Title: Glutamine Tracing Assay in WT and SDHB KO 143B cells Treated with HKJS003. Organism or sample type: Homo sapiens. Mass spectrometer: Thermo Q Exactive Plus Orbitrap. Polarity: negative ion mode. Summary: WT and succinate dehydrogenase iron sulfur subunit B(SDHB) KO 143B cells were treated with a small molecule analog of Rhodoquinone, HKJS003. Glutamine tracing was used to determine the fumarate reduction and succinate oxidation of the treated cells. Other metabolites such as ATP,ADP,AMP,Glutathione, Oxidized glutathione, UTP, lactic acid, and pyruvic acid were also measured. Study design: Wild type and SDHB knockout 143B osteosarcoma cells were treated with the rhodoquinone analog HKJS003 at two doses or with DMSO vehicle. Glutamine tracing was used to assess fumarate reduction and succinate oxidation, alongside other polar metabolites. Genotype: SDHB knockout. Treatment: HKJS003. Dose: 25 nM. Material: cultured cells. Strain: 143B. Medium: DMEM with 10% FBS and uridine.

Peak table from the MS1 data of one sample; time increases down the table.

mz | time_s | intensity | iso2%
238.109 | 472 | 6.6e4 | -
266.116 | 472 | 6.3e4 | -
519.264 | 472 | 6.2e4 | -
414.083 | 472 | 5.9e4 | -
164.065 | 472 | 5.9e4 | -
249.090 | 472 | 5.7e4 | -
413.085 | 472 | 8.3e4 | -
329.139 | 472 | 7.1e4 | -
248.071 | 472 | 5.7e4 | -
553.128 | 472 | 5.3e4 | -
200.053 | 473 | 3.0e5 | -
139.983 | 473 | 2.8e5 | -
133.991 | 473 | 2.4e5 | -
119.047 | 473 | 1.6e5 | -
358.136 | 473 | 1.4e5 | -
158.043 | 473 | 1.4e5 | -
374.094 | 473 | 1.3e5 | -
175.072 | 473 | 1.3e5 | -
135.011 | 473 | 1.0e5 | -
115.029 | 473 | 9.5e4 | -
491.233 | 473 | 8.4e4 | -
340.071 | 473 | 8.3e4 | -
199.133 | 473 | 8.0e4 | -
102.018 | 473 | 7.4e4 | -
124.039 | 473 | 7.0e4 | -
463.094 | 473 | 6.9e4 | -
277.033 | 473 | 6.9e4 | -
99.044 | 473 | 6.5e4 | -
302.073 | 473 | 6.3e4 | -
186.038 | 473 | 6.1e4 | -
547.169 | 474 | 4.1e5 | -
305.104 | 474 | 2.8e5 | -
295.102 | 474 | 1.5e5 | -
546.173 | 474 | 8.6e4 | -
445.083 | 474 | 7.2e4 | -
329.040 | 474 | 7.0e4 | -
430.157 | 475 | 4.2e5 | -
249.109 | 475 | 2.2e5 | -
194.049 | 475 | 1.8e5 | -
147.030 | 475 | 1.3e5 | -
108.044 | 475 | 1.2e5 | -
115.014 | 475 | 1.0e5 | -
331.555 | 475 | 7.4e4 | -
144.110 | 475 | 6.3e4 | -
190.062 | 475 | 5.9e4 | -
149.035 | 475 | 5.9e4 | -
144.019 | 475 | 5.4e4 | -
155.070 | 475 | 5.1e4 | -
278.982 | 475 | 5.0e4 | -
256.120 | 475 | 1.0e5 | -
516.195 | 475 | 5.1e4 | -
118.054 | 476 | 2.2e5 | -
191.067 | 476 | 9.6e4 | -
135.030 | 476 | 8.5e4 | -
460.107 | 476 | 8.2e4 | -
203.057 | 476 | 8.1e4 | -
282.252 | 476 | 8.1e4 | -
119.072 | 476 | 6.9e4 | -
180.066 | 476 | 6.7e4 | -
499.148 | 476 | 6.5e4 | -
271.102 | 477 | 1.6e5 | -
312.047 | 477 | 1.4e5 | -
632.257 | 477 | 6.2e4 | -
466.168 | 477 | 5.4e4 | -
142.050 | 478 | 1.8e5 | -
217.119 | 478 | 1.0e5 | -
131.070 | 478 | 1.0e5 | -
353.090 | 478 | 5.6e4 | -
95.013 | 479 | 1.0e5 | -
314.113 | 479 | 6.3e4 | -
110.071 | 481 | 1.7e5 | -
411.165 | 481 | 1.4e5 | -
162.030 | 481 | 1.1e5 | -
244.084 | 481 | 9.0e4 | -
307.115 | 481 | 8.6e4 | -
164.115 | 481 | 7.9e4 | -
158.035 | 481 | 7.9e4 | -
219.088 | 481 | 6.4e4 | -
549.175 | 481 | 6.1e4 | -
349.162 | 481 | 6.7e4 | -
310.126 | 482 | 4.3e5 | -
143.034 | 482 | 3.8e5 | -
162.076 | 482 | 3.3e5 | -
93.045 | 482 | 2.3e5 | -
167.011 | 482 | 2.0e5 | -
359.120 | 482 | 1.8e5 | -
282.066 | 482 | 1.6e5 | -
155.058 | 482 | 1.2e5 | -
129.018 | 482 | 9.2e4 | -
397.116 | 482 | 9.0e4 | -
365.051 | 482 | 6.1e4 | -
295.043 | 482 | 5.1e4 | -
385.116 | 482 | 5.0e4 | -
436.159 | 483 | 3.3e5 | 4
192.988 | 483 | 3.1e5 | -
125.000 | 483 | 2.9e5 | -
513.199 | 483 | 1.8e5 | -
230.019 | 483 | 1.7e5 | -
346.127 | 483 | 1.3e5 | -
213.016 | 483 | 1.2e5 | -
